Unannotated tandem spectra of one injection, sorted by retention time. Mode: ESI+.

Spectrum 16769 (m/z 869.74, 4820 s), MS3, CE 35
strong (>30%): 803.768 833.558 851.726
medium (5-30%): 815.759
weak (<5%): 556.798 785.921

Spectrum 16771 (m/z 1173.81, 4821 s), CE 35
strong (>30%): 925.487 1115.127 1126.220 1149.413 1151.385 1155.472
medium (5-30%): 521.544 651.194 741.052 865.758 889.368 983.982 993.791 995.734 1039.916 1129.860 1150.720 1156.303
weak (<5%): 710.036

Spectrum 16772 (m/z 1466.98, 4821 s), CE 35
strong (>30%): 786.809 895.439 1316.346 1421.919

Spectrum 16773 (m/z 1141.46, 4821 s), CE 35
strong (>30%): 1093.506 1123.149
medium (5-30%): 945.308 981.995 1108.238

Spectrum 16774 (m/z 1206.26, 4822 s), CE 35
strong (>30%): 952.845 1115.920 1155.204 1162.619 1180.702 1187.901
medium (5-30%): 626.420 713.064 916.665 1189.030

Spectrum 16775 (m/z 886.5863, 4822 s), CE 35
strong (>30%): 868.681 869.764
medium (5-30%): 802.571 803.678 832.752 833.620 850.571 851.686

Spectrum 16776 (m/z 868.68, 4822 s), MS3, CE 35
strong (>30%): 802.665 832.607
medium (5-30%): 850.591
weak (<5%): 814.748

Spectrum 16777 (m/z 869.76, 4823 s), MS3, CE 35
strong (>30%): 803.670 833.511 851.564
medium (5-30%): 725.559 815.636
weak (<5%): 834.193

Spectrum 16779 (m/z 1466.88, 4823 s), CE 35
strong (>30%): 1377.354 1438.381 1448.610

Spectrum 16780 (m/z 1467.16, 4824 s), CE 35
strong (>30%): 430.823 471.679 1306.416

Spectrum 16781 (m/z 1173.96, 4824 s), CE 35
strong (>30%): 1155.519
medium (5-30%): 451.369 627.414 770.616 791.599 804.611 910.288 1000.193 1021.983 1022.700 1024.578 1026.615 1113.661 1129.202 1150.000
weak (<5%): 977.926

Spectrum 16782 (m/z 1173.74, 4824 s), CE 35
strong (>30%): 954.504

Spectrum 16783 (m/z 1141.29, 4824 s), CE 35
strong (>30%): 912.041 1093.627 1123.138
medium (5-30%): 349.668 535.238 877.941 939.130
weak (<5%): 729.710

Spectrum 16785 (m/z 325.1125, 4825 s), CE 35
strong (>30%): 258.847 268.212 269.283 289.067
medium (5-30%): 162.984 167.217 199.119 222.779 252.993 271.143 293.689 307.194
weak (<5%): 126.934 193.139

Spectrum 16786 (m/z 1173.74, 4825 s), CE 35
strong (>30%): 966.117 1122.704 1151.998 1155.464
medium (5-30%): 1123.336

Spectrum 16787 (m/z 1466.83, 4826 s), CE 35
strong (>30%): 1167.114 1220.177

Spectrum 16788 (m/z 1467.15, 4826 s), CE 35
strong (>30%): 484.363 1193.588

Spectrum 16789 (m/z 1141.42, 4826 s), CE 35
strong (>30%): 1122.968
medium (5-30%): 521.375 660.327 999.476 1119.837 1123.699 1124.604
weak (<5%): 497.056 652.424 1052.504

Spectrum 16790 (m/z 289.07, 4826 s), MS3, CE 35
strong (>30%): 117.073 166.407 187.138 229.345 253.172 271.167 272.144

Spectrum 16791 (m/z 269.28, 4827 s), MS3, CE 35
strong (>30%): 212.121 213.196
medium (5-30%): 150.019 183.311 209.462 253.362

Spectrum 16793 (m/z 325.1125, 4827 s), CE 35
strong (>30%): 268.201 269.260 288.934 307.200
medium (5-30%): 145.046 162.884 212.131 241.031 253.132 271.033
weak (<5%): 217.005 246.870

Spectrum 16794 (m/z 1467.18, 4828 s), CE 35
strong (>30%): 501.522 1423.320 1449.734
medium (5-30%): 1449.078

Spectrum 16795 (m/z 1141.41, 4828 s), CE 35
strong (>30%): 776.363 820.344 838.132 869.002 887.582 945.591 988.944 1121.812 1123.336
medium (5-30%): 757.963 1002.447 1103.678 1125.941

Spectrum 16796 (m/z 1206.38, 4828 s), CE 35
strong (>30%): 740.635 825.526 1147.653 1149.656 1188.174
medium (5-30%): 725.083 750.529

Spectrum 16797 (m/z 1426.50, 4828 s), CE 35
strong (>30%): 614.036

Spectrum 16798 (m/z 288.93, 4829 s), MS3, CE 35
strong (>30%): 145.029 191.308 242.945

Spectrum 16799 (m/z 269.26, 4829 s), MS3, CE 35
strong (>30%): 213.070
medium (5-30%): 212.103
weak (<5%): 252.909

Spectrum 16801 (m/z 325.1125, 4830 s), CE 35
strong (>30%): 268.125 269.210 288.840 307.033
medium (5-30%): 162.799 211.877 247.224 271.095 288.121
weak (<5%): 169.201

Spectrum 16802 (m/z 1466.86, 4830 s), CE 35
strong (>30%): 983.768 1376.730 1395.807

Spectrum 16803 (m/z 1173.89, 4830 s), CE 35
strong (>30%): 1126.017 1155.298

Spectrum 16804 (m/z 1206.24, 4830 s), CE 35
strong (>30%): 779.424 1007.221

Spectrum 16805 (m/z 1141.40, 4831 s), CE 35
strong (>30%): 867.597 901.620 1123.025
medium (5-30%): 756.446 896.538 1076.515 1094.060 1096.936 1125.155

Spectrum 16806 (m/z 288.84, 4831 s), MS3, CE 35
strong (>30%): 118.860 252.705 271.075

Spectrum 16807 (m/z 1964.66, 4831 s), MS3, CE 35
strong (>30%): 1910.814 1941.230 1943.596 1945.973 1949.430 1960.820 1961.753
medium (5-30%): 1734.474 1815.551 1828.558 1851.279 1860.323 1863.917 1904.475 1908.891 1915.104 1917.961 1920.370 1923.935 1925.950 1940.297 1942.491 1945.099 1952.501 1958.353
weak (<5%): 1824.595 1831.537 1894.677 1933.810 1937.749

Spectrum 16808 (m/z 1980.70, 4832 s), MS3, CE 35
strong (>30%): 1958.951 1977.111 1978.222
medium (5-30%): 1803.492 1808.386 1866.951 1869.785 1892.253 1901.706 1902.434 1917.991 1923.256 1926.038 1930.263 1934.973 1938.678 1940.023 1940.789 1943.315 1946.449 1947.629 1950.103 1963.866 1965.107 1967.384 1968.041
weak (<5%): 1907.942 1915.878 1945.266 1957.248

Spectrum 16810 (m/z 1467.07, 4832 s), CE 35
strong (>30%): 879.906 948.874 1246.873 1265.585 1268.734

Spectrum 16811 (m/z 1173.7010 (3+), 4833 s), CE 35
strong (>30%): 1931.003 1947.963 1948.830 1951.249 1953.779 1958.228 1966.569 1979.925 1982.324
medium (5-30%): 1155.572 1158.384 1407.547 1841.203 1868.161 1888.708 1895.227 1896.355 1902.126 1903.627 1927.234 1943.723 1945.307 1954.794 1960.554 1962.355 1963.362 1975.046 1977.846 1983.303 1985.128 1986.297 1992.719 1995.195 1996.935 1997.879 1999.742

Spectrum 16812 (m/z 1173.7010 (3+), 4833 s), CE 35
strong (>30%): 1843.530 1943.485 1973.595 1977.987 1990.013 1998.002 1999.552
medium (5-30%): 1125.952 1814.415 1847.836 1886.985 1892.391 1897.914 1921.259 1924.434 1930.746 1937.568 1939.752 1941.497 1949.139 1949.779 1950.618 1958.069 1964.423 1965.434 1966.795 1970.266 1976.698 1980.250 1980.916 1982.060 1987.855 1991.943 1993.586 1995.642 1996.923

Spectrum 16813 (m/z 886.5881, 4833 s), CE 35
strong (>30%): 868.655
medium (5-30%): 802.716 832.731 850.604

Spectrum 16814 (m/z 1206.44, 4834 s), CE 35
strong (>30%): 1188.072
medium (5-30%): 918.627 1053.013 1089.518 1158.604 1159.620 1181.773
weak (<5%): 862.168

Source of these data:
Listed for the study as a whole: food metagenome, blank sample
Mass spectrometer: LTQ-FT (Thermo Fisher Scientific)
Run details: food: Honey; organism: food metagenome
Study: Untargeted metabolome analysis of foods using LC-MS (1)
